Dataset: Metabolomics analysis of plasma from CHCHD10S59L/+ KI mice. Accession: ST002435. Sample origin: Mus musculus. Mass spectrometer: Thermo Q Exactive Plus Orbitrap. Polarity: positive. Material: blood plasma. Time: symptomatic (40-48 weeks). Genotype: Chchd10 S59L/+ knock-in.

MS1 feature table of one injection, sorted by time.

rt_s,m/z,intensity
72,423.403,4.0e5
72,181.159,2.0e6
72,298.311,1.9e6
72,394.116,1.3e6
72,369.183,1.3e6
72,254.212,1.2e6
72,325.202,1.2e6
72,214.181,1.1e6
72,454.390,1.1e6
72,326.342,9.1e5
72,245.175,7.4e5
72,111.044,6.8e5
72,382.369,6.5e5
72,422.322,6.1e5
72,118.074,4.6e5
73,110.105,2.0e6
73,452.375,8.5e5
73,272.223,7.3e5
73,377.200,2.2e6
73,520.510,1.9e6
73,403.349,1.7e6
73,395.294,1.7e6
73,216.160,1.6e6
73,238.100,1.1e6
73,417.337,9.5e5
73,398.364,7.3e5
73,384.348,6.8e5
73,366.228,6.7e5
73,407.303,6.2e5
73,179.107,4.4e5
73,240.233,2.1e6
73,406.369,1.5e6
73,408.384,1.4e6
73,72.045,1.4e6
73,198.149,1.4e6
73,100.076,1.2e6
73,192.139,1.2e6
73,422.364,1.1e6
73,225.149,1.1e6
73,86.061,1.0e6
73,517.281,9.7e5
73,181.123,8.8e5
73,593.599,8.5e5
73,242.176,8.5e5
73,294.207,8.1e5
73,426.359,7.4e5
73,282.898,6.6e5
73,136.120,6.2e5
73,191.107,6.1e5
73,327.217,5.3e5
73,206.154,4.6e5
73,468.390,2.0e6
73,356.317,1.8e6
73,511.521,1.4e6
73,325.322,1.3e6
73,488.314,1.2e6
73,71.086,1.1e6
73,368.353,9.7e5
73,380.353,9.4e5
73,535.521,9.3e5
73,348.291,9.1e5
73,340.322,7.8e5
73,319.300,7.4e5
73,371.281,7.3e5
73,255.159,7.1e5
74,659.522,2.2e6
74,97.065,1.9e6
74,79.055,1.7e6
74,193.123,1.7e6
74,335.295,1.6e6
74,368.317,1.5e6
74,249.170,1.5e6
74,341.245,8.5e5
74,375.323,8.0e5
74,205.196,7.9e5
74,71.050,7.2e5
74,59.037,2.1e6
74,128.107,1.9e6
74,432.239,1.5e6
74,177.164,1.4e6
74,127.112,1.3e6
74,143.107,1.2e6
74,59.037,1.2e6
74,83.050,9.2e5
74,237.149,8.3e5
74,382.333,7.5e5
74,184.134,6.3e5
74,249.185,5.7e5
74,312.290,1.7e6
74,373.202,9.7e5
74,438.359,9.0e5
74,340.286,8.8e5
74,327.309,8.5e5
74,267.260,8.2e5
74,375.218,7.5e5
74,102.092,5.0e5
74,85.102,4.7e5
74,72.045,1.4e6
74,368.244,1.3e6
74,369.265,1.3e6
